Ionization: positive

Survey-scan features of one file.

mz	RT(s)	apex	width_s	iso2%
146.165	42	3.5e2	4	-
110.000	43	8.1e2	3	-
114.989	43	2.0e2	5	-
198.937	43	7.4e2	4	20
223.988	43	6.6e2	4	-
182.962	43	4.5e2	4	-
640.885	43	4.4e2	4	-
556.858	43	3.9e2	4	57
654.860	43	3.5e2	3	-
656.861	43	3.4e2	4	54
125.987	43	3.3e2	5	-
639.887	43	3.2e2	4	-
641.885	43	3.2e2	3	-
214.917	43	3.1e2	4	-
312.920	43	2.9e2	4	-
225.989	43	2.7e2	4	-
398.904	43	2.7e2	3	-
670.839	43	2.6e2	4	78
655.863	43	2.4e2	4	-
224.993	43	2.4e2	4	-
382.929	43	2.3e2	4	-
542.877	43	2.0e2	4	-
202.972	43	1.8e2	4	-
239.969	43	1.8e2	4	-
151.036	43	1.8e2	5	-
268.950	43	1.7e2	2	-
410.923	43	1.6e2	3	-
444.876	43	1.6e2	4	-
201.976	43	1.6e2	4	-
183.966	43	1.5e2	4	-
399.905	43	1.3e2	4	-
200.970	44	4.7e2	4	-
442.876	44	3.9e2	4	-
426.898	44	3.9e2	4	-
111.011	44	3.6e2	5	-
112.008	44	3.3e2	5	-
540.879	44	2.7e2	3	-
642.877	44	2.4e2	3	-
384.925	44	2.4e2	3	-
427.902	44	2.2e2	3	-
128.021	44	2.1e2	5	-
458.855	44	1.8e2	4	-
541.881	44	1.8e2	3	-
216.951	44	1.6e2	4	-
686.817	44	1.4e2	3	-
328.898	44	2.0e2	4	-
400.904	44	1.8e2	4	-
414.883	44	1.6e2	4	-
114.102	45	3.8e2	3	-
131.128	45	4.0e2	6	-
320.863	46	1.1e3	3	-
322.865	46	4.5e2	2	-
290.845	47	3.3e3	3	-
542.730	47	1.7e3	2	-
458.768	47	1.2e3	2	-
292.847	47	1.2e3	3	-
122.923	47	1.1e3	3	-
544.729	47	8.6e2	2	-
208.886	47	6.5e2	2	-
460.768	47	5.8e2	2	-
716.617	47	5.6e2	2	-
800.579	47	4.2e2	2	-
710.655	47	3.4e2	2	-
548.694	47	3.3e2	2	-
626.694	47	3.2e2	2	-
878.582	47	3.0e2	3	-
794.616	47	2.9e2	2	-
382.766	47	2.0e2	2	-
526.758	47	1.8e2	2	-
124.924	48	2.2e2	3	-
208.973	48	1.0e3	3	-
418.954	48	3.3e2	2	-
210.974	49	2.9e2	2	-
253.031	49	2.5e2	2	-
213.073	49	1.0e3	4	-
224.988	49	4.3e2	2	-
175.114	50	3.2e3	2	-
185.031	50	2.3e3	2	-
321.188	50	5.0e2	2	-
176.123	50	4.4e2	2	-
213.077	50	3.1e2	3	-
331.101	50	6.8e2	2	-
323.939	50	5.2e2	2	-
130.381	50	3.5e2	2	-
167.022	50	2.5e2	2	-
187.033	50	2.3e2	2	-
131.056	50	1.9e2	4	-
186.038	50	1.8e2	2	-
174.895	50	1.7e2	6	-
320.962	50	1.4e2	3	-
369.055	50	1.4e2	2	-
139.916	50	1.3e2	3	-
130.329	51	2.3e2	2	-
293.145	51	1.4e2	3	-
130.041	51	7.6e2	4	-
104.101	51	6.1e2	5	-
214.060	52	1.9e2	3	-
159.077	52	1.8e2	3	-
517.009	55	1.7e2	3	-
276.118	55	2.9e2	3	-
458.185	55	2.8e2	2	-
147.074	56	8.6e2	6	-
382.081	56	6.3e2	3	-
723.198	56	5.9e2	2	-
383.079	56	5.0e2	3	9
490.181	56	3.4e2	2	-
325.111	56	3.3e2	3	-
543.129	56	2.9e2	4	-
475.176	56	2.1e2	2	-
127.039	56	1.9e2	4	-
263.086	56	1.7e2	4	-
133.061	56	1.6e2	4	-
1066.315	56	1.5e2	2	-
145.051	56	1.3e2	4	-
244.091	56	6.3e2	2	-
664.121	56	3.1e2	3	-
261.036	56	1.6e2	3	-
365.096	56	1.6e2	3	-
118.086	59	1.5e2	5	-
318.040	70	2.0e2	24	-
118.085	78	2.5e2	3	-
150.058	86	1.3e2	7	-
308.076	89	2.0e3	6	-
309.094	89	5.5e2	8	-
310.088	89	3.3e2	8	-
974.216	89	2.7e2	6	32
233.059	89	1.4e2	7	-
179.048	89	3.8e2	7	-
318.040	97	2.4e2	10	-
280.084	97	3.7e2	8	-
332.996	97	2.2e2	13	-
334.003	97	1.7e2	13	-
639.121	97	1.5e2	7	22
118.031	98	6.3e2	9	7
130.048	99	3.1e2	11	-
332.131	110	9.9e2	4	6
173.139	110	1.4e2	4	-
307.078	113	1.5e2	4	-
182.081	114	2.5e2	4	-
165.055	114	1.7e2	4	-
332.133	115	1.6e2	5	-
132.100	119	3.5e2	4	-
265.085	119	2.0e2	3	-
121.064	121	2.7e2	3	-
147.047	122	2.5e2	3	-
132.100	124	4.0e2	3	-
158.962	130	1.5e2	28	-
180.089	131	1.8e2	2	-
124.038	131	3.6e2	2	-
294.098	134	2.6e3	4	8
667.151	134	2.6e3	4	21
374.056	134	7.8e2	4	15
747.109	134	6.7e2	4	26
1040.207	134	5.4e2	4	41
133.052	134	2.8e2	5	-
1094.125	134	2.7e2	5	48
960.247	134	2.7e2	4	-
132.329	134	2.6e2	3	-
1413.263	134	2.2e2	4	-
132.380	134	1.7e2	3	-
1493.213	134	1.6e2	3	69
132.041	134	1.8e3	5	-
134.046	134	2.5e2	4	-
1120.166	134	2.2e2	4	-
691.107	136	1.4e2	6	21
316.002	136	1.4e2	6	-
348.018	137	1.4e2	6	-
347.012	137	2.4e2	5	-
538.127	139	5.2e2	3	16
146.060	142	1.8e2	4	-
226.069	144	5.1e2	3	-
568.169	145	2.5e2	3	-
738.115	146	2.4e2	2	-
552.175	146	2.0e2	3	-
360.130	146	1.9e2	3	-
210.075	146	1.7e2	3	-
117.037	146	1.4e2	4	-
303.994	146	1.7e2	3	-
397.021	146	1.4e2	3	-
125.023	147	1.3e2	3	-
391.084	149	1.5e2	3	-
127.038	152	1.9e2	3	-
240.049	154	3.5e2	3	-
454.162	154	1.4e2	4	-
167.092	154	1.7e2	3	-
710.211	159	1.5e2	4	-
220.117	162	2.4e2	3	-
125.023	165	1.9e2	3	-
453.058	169	1.8e2	5	15
238.092	170	6.0e2	3	-
400.145	170	5.9e2	2	-
188.110	170	3.0e2	3	-
534.020	170	2.1e2	3	-
449.222	171	1.7e2	3	-
355.112	172	1.5e2	3	-
192.139	174	5.2e2	3	-
146.063	176	1.5e2	3	-
437.152	177	3.9e2	4	8
437.156	177	3.2e2	4	9
334.035	189	1.5e2	3	-
